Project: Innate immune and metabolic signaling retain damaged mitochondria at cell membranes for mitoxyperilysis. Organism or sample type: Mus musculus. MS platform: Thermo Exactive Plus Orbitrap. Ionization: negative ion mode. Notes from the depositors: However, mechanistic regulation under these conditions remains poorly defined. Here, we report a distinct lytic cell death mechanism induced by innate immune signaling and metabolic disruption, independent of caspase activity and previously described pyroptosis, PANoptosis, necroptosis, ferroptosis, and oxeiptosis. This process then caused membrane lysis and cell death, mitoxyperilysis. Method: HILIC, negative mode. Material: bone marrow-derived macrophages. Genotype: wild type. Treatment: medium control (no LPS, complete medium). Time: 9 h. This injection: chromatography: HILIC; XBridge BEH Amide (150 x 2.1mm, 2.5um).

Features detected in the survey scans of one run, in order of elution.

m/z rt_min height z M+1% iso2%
659.0627 17.82 4.8e5 - - -
741.0667 17.82 4.2e5 - - -
228.0621 17.82 4.1e5 - - -
109.0407 17.82 3.0e5 - - -
563.1509 17.82 2.8e5 - - -
205.0176 17.82 2.5e5 - - -
367.0266 17.82 2.2e5 - - -
117.9759 17.82 7.8e4 - - -
662.0510 17.86 1.2e6 - - -
451.0245 17.86 8.0e5 - - -
421.1265 17.86 7.8e5 - - -
211.0014 17.86 6.8e5 - - -
533.0114 17.86 6.6e5 - - -
744.0550 17.86 6.0e5 - - -
369.0057 17.86 6.0e5 - - -
451.0089 17.86 5.5e5 - - -
637.0145 17.86 5.1e5 - - -
650.0767 17.86 3.8e5 - - -
555.0107 17.86 3.7e5 - - -
814.0821 17.86 3.2e5 - - -
71.0134 17.86 2.2e5 - - -
719.0186 17.86 2.2e5 - - -
164.0388 17.86 2.0e5 - - -
202.0156 17.86 1.4e5 - - -
72.3213 17.86 1.2e5 - - -
424.8985 17.90 1.4e6 - - -
623.9672 17.90 1.1e6 - - -
541.9614 17.90 1.1e6 - - -
247.9709 17.90 9.5e5 - - -
459.9587 17.90 9.5e5 - - -
115.0037 17.90 9.3e5 - - -
892.0437 17.90 8.9e5 - - -
809.9566 17.90 8.1e5 - - -
727.9528 17.90 6.5e5 - - -
705.9712 17.90 5.6e5 - - -
300.0813 17.90 5.4e5 - - -
260.8921 17.90 5.3e5 - - -
615.0166 17.90 4.1e5 - - -
320.9133 17.90 3.9e5 - - -
591.9511 17.90 3.5e5 - - -
82.0031 17.90 3.4e5 - - -
249.9665 17.90 3.1e5 - - -
342.9789 17.90 3.0e5 - - -
114.0197 17.90 2.9e5 - - -
402.9166 17.90 2.4e5 - - -
885.5046 17.90 2.4e5 - - -
493.9801 17.90 2.2e5 - - -
803.5012 17.90 2.1e5 - - -
154.9283 17.90 1.7e5 - - -
391.9722 17.90 1.5e5 - - -
233.1546 17.90 1.5e5 - - -
518.0934 17.90 1.5e5 - - -
674.4589 17.90 7.3e4 - - -
272.0861 17.94 1.3e6 - - -
506.9012 17.94 1.1e6 - - -
342.8954 17.94 1.1e6 - - -
692.9758 17.94 1.0e6 1 25 -
550.9480 17.94 1.0e6 - - -
588.9049 17.94 7.5e5 - - -
218.0783 17.94 5.6e5 - - -
242.9650 17.94 5.1e5 - - -
670.9092 17.94 4.7e5 - - -
752.9150 17.94 4.1e5 - - -
160.9621 17.94 3.4e5 - - -
856.8999 17.94 3.3e5 - - -
258.9131 17.94 3.2e5 - - -
774.8971 17.94 2.9e5 - - -
340.9164 17.94 2.9e5 - - -
655.9923 17.94 2.9e5 - - -
837.9638 17.94 2.8e5 - - -
580.9598 17.94 2.7e5 - - -
245.0753 17.94 2.3e5 - - -
350.9454 17.94 2.1e5 - - -
422.9196 17.94 2.0e5 - - -
504.9223 17.94 1.8e5 - - -
633.4550 17.94 1.7e5 - - -
705.5055 17.94 7.7e4 - - -
74.0244 17.97 1.0e6 - - -
673.9564 17.97 6.0e5 - - -
311.0147 17.97 5.4e5 - - -
161.9940 17.97 4.6e5 - - -
491.9852 17.97 4.0e5 - - -
497.0028 17.97 3.8e5 - - -
327.9792 17.97 3.4e5 - - -
579.0068 17.97 3.3e5 - - -
573.9892 17.97 3.2e5 - - -
223.9942 17.97 2.9e5 - - -
661.0103 17.97 2.9e5 - - -
468.9457 17.97 2.9e5 - - -
723.5006 17.97 1.6e5 - - -
332.9968 17.97 1.5e5 - - -
85.0293 17.97 7.5e4 - - -
516.0548 17.97 6.6e4 - - -
282.0383 18.01 1.3e6 - - -
814.0475 18.01 1.2e6 - - -
606.0744 18.01 1.1e6 - - -
650.0392 18.01 7.1e5 - - -
241.0941 18.01 6.0e5 - - -
896.0512 18.01 6.0e5 - - -
755.9610 18.01 3.9e5 - - -
141.0341 18.01 3.8e5 - - -
797.5048 18.01 2.2e5 - - -
805.5034 18.01 1.7e5 - - -
483.0450 18.01 1.4e5 - - -
878.9655 18.05 1.2e6 - - -
140.9997 18.05 4.7e5 - - -
247.0932 18.05 2.7e5 - - -
843.0714 18.05 2.2e5 - - -
144.0247 18.05 1.8e5 - - -
401.0417 18.05 1.5e5 - - -
141.0390 18.05 1.2e5 - - -
551.9508 18.05 6.6e4 - - -
542.0601 18.09 1.2e6 - - -
624.0657 18.09 1.2e6 - - -
706.0695 18.09 1.1e6 - - -
788.0739 18.09 7.0e5 - - -
716.9623 18.09 1.1e5 - - -
879.0085 18.13 6.5e5 1 20 -
838.0064 18.13 6.2e5 - - -
377.0554 18.13 5.4e5 - - -
705.0702 18.13 5.4e5 - - -
623.0661 18.13 5.0e5 - - -
155.0326 18.13 2.9e5 - - -
744.0151 18.13 2.5e5 - - -
478.9842 18.13 2.2e5 - - -
798.0055 18.13 2.2e5 - - -
386.9428 18.13 1.7e5 - - -
574.9932 18.13 1.7e5 - - -
166.9752 18.13 1.7e5 - - -
673.9977 18.13 1.7e5 - - -
729.0206 18.13 1.6e5 - - -
258.0706 18.13 1.5e5 - - -
865.0332 18.13 1.5e5 - - -
715.5009 18.13 7.3e4 - - -
799.0502 18.17 8.9e5 1 26 -
838.0478 18.17 7.0e5 - - -
459.0586 18.17 6.8e5 - - -
541.0609 18.17 6.0e5 - - -
295.0524 18.17 4.7e5 - - -
300.0491 18.17 4.6e5 - - -
82.0031 18.17 3.7e5 - - -
787.0744 18.17 3.4e5 - - -
838.5499 18.17 2.8e5 - - -
879.5086 18.17 2.7e5 - - -
188.9572 18.17 2.4e5 - - -
826.0195 18.17 2.1e5 - - -
867.0232 18.17 1.8e5 - - -
113.0357 18.17 1.6e5 - - -
869.0784 18.17 1.5e5 - - -
730.0521 18.17 7.2e4 - - -
65.0839 18.17 6.9e4 - - -
504.9961 18.17 6.1e4 - - -
85.5946 18.17 5.7e4 - - -
635.1235 18.20 5.1e5 - - -
717.1275 18.20 4.9e5 - - -
756.0022 18.20 4.9e5 2 48 -
879.5508 18.20 3.6e5 - - -
140.9728 18.20 3.1e5 - - -
855.0050 18.20 2.4e5 - - -
879.9686 18.20 2.4e5 - - -
609.9963 18.20 1.8e5 - - -
131.0827 18.20 1.7e5 - - -
567.0066 18.20 1.7e5 - - -
374.9455 18.20 1.7e5 - - -
141.0509 18.20 1.7e5 - - -
456.9486 18.20 1.5e5 - - -
352.9634 18.20 1.5e5 - - -
140.9826 18.20 1.3e5 - - -
701.0255 18.24 8.2e5 1 18 -
797.0058 18.24 7.6e5 - - -
429.0582 18.24 3.9e5 - - -
636.0448 18.24 3.6e5 - - -
718.0489 18.24 3.6e5 - - -
256.0914 18.24 2.8e5 - - -
783.0295 18.24 2.8e5 - - -
838.5086 18.24 2.8e5 - - -
647.0517 18.24 1.5e5 - - -
66.9163 18.24 5.9e4 - - -
539.0452 18.28 3.4e5 - - -
141.0609 18.28 3.3e5 - - -
533.0436 18.28 2.2e5 - - -
141.0360 18.28 1.9e5 - - -
319.0388 18.28 1.5e5 - - -
577.5503 18.28 1.3e5 - - -
211.0337 18.32 6.9e5 - - -
171.0413 18.32 6.0e5 - - -
293.0367 18.32 5.3e5 - - -
426.0296 18.32 5.2e5 - - -
508.0322 18.32 3.9e5 - - -
375.0399 18.32 3.5e5 - - -
662.9587 18.32 2.8e5 - - -
745.0045 18.32 2.7e5 - - -
580.9555 18.32 2.6e5 - - -
773.0214 18.36 1.3e6 1 20 -
241.0118 18.36 1.2e6 - - -
855.0257 18.36 7.7e5 1 32 -
132.0302 18.36 7.4e5 - - -
424.8891 18.36 6.7e5 - - -
98.9559 18.36 6.4e5 - - -
609.0112 18.36 6.2e5 - - -
404.0475 18.36 5.9e5 - - -
323.0151 18.36 5.7e5 - - -
506.8917 18.36 5.2e5 - - -
342.8860 18.36 5.1e5 - - -
260.8826 18.36 3.6e5 - - -
588.8964 18.36 3.5e5 - - -
293.0110 18.36 3.4e5 - - -
744.9631 18.36 3.2e5 - - -
827.0088 18.36 2.9e5 - - -
337.0629 18.36 2.8e5 - - -
590.0360 18.36 2.6e5 - - -
796.0238 18.36 2.6e5 - - -
255.0599 18.36 2.2e5 - - -
419.0661 18.36 2.0e5 - - -
111.0200 18.36 1.6e5 - - -
405.0182 18.36 1.5e5 - - -
243.0274 18.36 1.4e5 - - -
522.0415 18.36 1.3e5 - - -
827.5110 18.36 1.3e5 - - -
75.0084 18.36 1.3e5 - - -
258.1820 18.36 6.0e4 - - -
540.0532 18.40 1.3e6 - - -
726.0443 18.40 8.3e5 - - -
644.0403 18.40 7.8e5 1 25 -
233.0779 18.40 6.9e5 - - -
237.0914 18.40 5.5e5 - - -
339.0400 18.40 5.0e5 - - -
562.0361 18.40 4.8e5 - - -
621.9585 18.40 2.9e5 - - -
837.0265 18.40 2.4e5 - - -
87.0086 18.40 2.1e5 - - -
206.9676 18.40 1.6e5 - - -
117.0194 18.40 1.2e5 - - -
140.9934 18.40 1.1e5 - - -
401.1300 18.43 1.1e6 - - -
466.0356 18.43 9.7e5 - - -
570.0213 18.43 9.7e5 - - -
341.1090 18.43 8.0e5 - - -
652.0252 18.43 6.9e5 - - -
141.0348 18.43 6.4e5 - - -
734.0294 18.43 6.3e5 - - -
303.0696 18.43 4.8e5 - - -
488.0176 18.43 4.1e5 - - -
483.1327 18.43 3.6e5 - - -
765.5382 18.43 3.2e5 - - -
225.0992 18.43 3.0e5 - - -
140.9990 18.43 3.0e5 - - -
898.0371 18.43 3.0e5 - - -
448.0043 18.43 2.6e5 - - -
423.1119 18.43 2.4e5 - - -
184.9858 18.43 2.2e5 - - -
344.0265 18.43 2.0e5 - - -
806.5383 18.43 1.8e5 - - -
607.0307 18.43 1.4e5 - - -
288.9706 18.43 1.4e5 - - -
305.0800 18.43 1.4e5 - - -
664.0088 18.47 1.3e6 - - -
335.9957 18.47 1.2e6 - - -
746.0127 18.47 9.8e5 - - -
253.9923 18.47 8.0e5 - - -
828.0168 18.47 7.0e5 - - -
478.0196 18.47 5.2e5 - - -
548.0381 18.47 4.8e5 - - -
120.9808 18.47 4.6e5 - - -
88.0403 18.47 2.9e5 - - -
816.0331 18.47 2.8e5 - - -
530.0062 18.47 1.3e5 - - -
771.5308 18.47 1.3e5 - - -
93.0345 18.47 5.0e4 - - -
692.9761 18.51 4.5e5 - - -
343.1246 18.51 2.4e5 - - -
112.0516 18.51 1.6e5 - - -
281.0878 18.51 1.6e5 - - -
363.0481 18.51 1.3e5 - - -
171.1028 18.51 1.2e5 - - -
140.9923 18.51 1.0e5 - - -
140.9809 18.51 9.8e4 - - -
837.9660 18.51 4.9e4 - - -
302.0989 18.55 2.2e5 - - -
865.0343 18.55 1.8e5 - - -
456.0169 18.55 1.8e5 - - -
847.5426 18.55 1.6e5 - - -
141.0517 18.55 1.1e5 - - -
98.0248 18.55 1.0e5 - - -
179.9764 18.55 5.9e4 - - -
530.9713 18.55 5.6e4 - - -
304.5252 18.59 6.3e5 - - -
588.0749 18.59 4.9e5 - - -
632.0407 18.59 4.6e5 - - -
221.0667 18.59 2.6e5 - - -
785.0181 18.59 1.9e5 - - -
445.0107 18.59 1.7e5 - - -
800.0524 18.59 1.4e5 - - -
141.0635 18.59 1.3e5 - - -
289.0326 18.63 3.1e5 - - -
371.5380 18.63 2.4e5 - - -
203.0675 18.63 1.7e5 - - -
213.0017 18.63 1.3e5 - - -
342.2005 18.63 9.8e4 - - -
797.0062 18.67 2.8e5 - - -
242.9651 18.67 1.9e5 - - -
401.0415 18.67 1.9e5 - - -
839.8078 18.67 1.8e5 - - -
141.0416 18.67 1.5e5 - - -
347.0111 18.67 6.5e4 - - -
882.0560 18.67 5.8e4 - - -
549.0372 18.71 1.2e6 - - -
631.0425 18.71 8.0e5 - - -
140.9996 18.71 6.6e5 - - -
188.0677 18.71 5.4e5 - - -
713.0466 18.71 5.3e5 - - -
735.0282 18.71 5.2e5 - - -
275.0885 18.71 3.4e5 - - -
653.0247 18.71 3.3e5 - - -
141.0610 18.71 3.1e5 - - -
867.0230 18.71 2.1e5 - - -
127.9965 18.71 2.1e5 - - -
464.0335 18.71 1.5e5 - - -
574.9938 18.71 1.4e5 - - -
304.9673 18.71 1.4e5 - - -
201.0201 18.71 1.3e5 - - -
448.1308 18.71 1.2e5 - - -
821.0062 18.71 1.2e5 - - -
879.5091 18.71 6.4e4 - - -
140.0099 18.71 4.7e4 - - -
237.0913 18.74 6.2e5 - - -
447.9848 18.74 6.2e5 - - -
338.0666 18.74 4.6e5 - - -
857.0018 18.74 4.2e5 - - -
319.0943 18.74 3.0e5 - - -
690.9137 18.74 2.0e5 - - -
341.0256 18.74 1.7e5 - - -
594.9763 18.74 1.4e5 - - -
80.9251 18.74 1.2e5 - - -
387.1057 18.74 4.8e4 - - -
97.1461 18.74 4.3e4 - - -
82.0031 18.78 3.1e5 - - -
264.1089 18.78 1.6e5 - - -
432.0478 18.78 1.4e5 - - -
140.9832 18.78 1.2e5 - - -
588.9052 18.78 6.5e4 - - -
231.9783 18.78 6.0e4 - - -
140.7971 18.78 5.6e4 - - -
141.0432 18.78 5.6e4 - - -
225.0270 18.78 5.0e4 - - -
103.0401 18.78 4.6e4 - - -
261.0726 18.82 1.1e6 - - -
283.0545 18.82 3.8e5 - - -
140.9997 18.82 3.2e5 - - -
140.9730 18.82 2.6e5 - - -
656.9978 18.82 1.8e5 - - -
620.0248 18.82 1.6e5 - - -
140.9931 18.82 1.2e5 - - -
612.0118 18.82 1.0e5 - - -
128.0047 18.82 6.1e4 - - -
159.0661 18.82 5.5e4 - - -
268.0414 18.82 5.2e4 - - -
326.9423 18.82 5.0e4 - - -
644.9033 18.86 1.3e6 - - -
258.9309 18.86 1.3e6 - - -
560.9026 18.86 1.3e6 - - -
724.9105 18.86 1.2e6 - - -
642.9063 18.86 1.2e6 - - -
726.9073 18.86 1.1e6 - - -
480.8957 18.86 1.0e6 - - -
750.9535 18.86 8.1e5 - - -
342.9312 18.86 6.7e5 - - -
564.8967 18.86 5.5e5 - - -
782.8700 18.86 4.1e5 - - -
340.9164 18.86 3.8e5 - - -
506.9365 18.86 3.7e5 - - -
176.9280 18.86 3.4e5 - - -
490.2263 18.86 3.1e5 - - -
504.9231 18.86 3.1e5 - - -
856.0081 18.86 3.0e5 - - -
588.9402 18.86 2.9e5 - - -
91.6329 18.86 2.3e5 - - -
586.9255 18.86 2.2e5 - - -
97.0268 18.86 1.5e5 - - -
772.9172 18.86 1.3e5 - - -
506.9193 18.86 1.2e5 - - -
398.8929 18.90 1.2e6 - - -
174.9311 18.90 8.1e5 - - -
774.9972 18.90 6.2e5 - - -
774.0039 18.90 6.0e5 - - -
258.9129 18.90 4.3e5 - - -
318.8868 18.90 4.3e5 - - -
422.9201 18.90 3.2e5 - - -
483.0447 18.90 9.7e4 - - -
247.0570 18.94 1.2e6 - - -
259.0221 18.94 8.9e5 - - -
341.1468 18.94 8.6e5 1 19 -
269.0389 18.94 7.3e5 - - -
229.0465 18.94 6.1e5 - - -
423.1499 18.94 4.8e5 - - -
291.0210 18.94 4.3e5 - - -
455.0269 18.94 3.8e5 - - -
505.1527 18.94 3.0e5 1 14 -
537.0294 18.94 2.8e5 - - -
587.1560 18.94 2.2e5 - - -
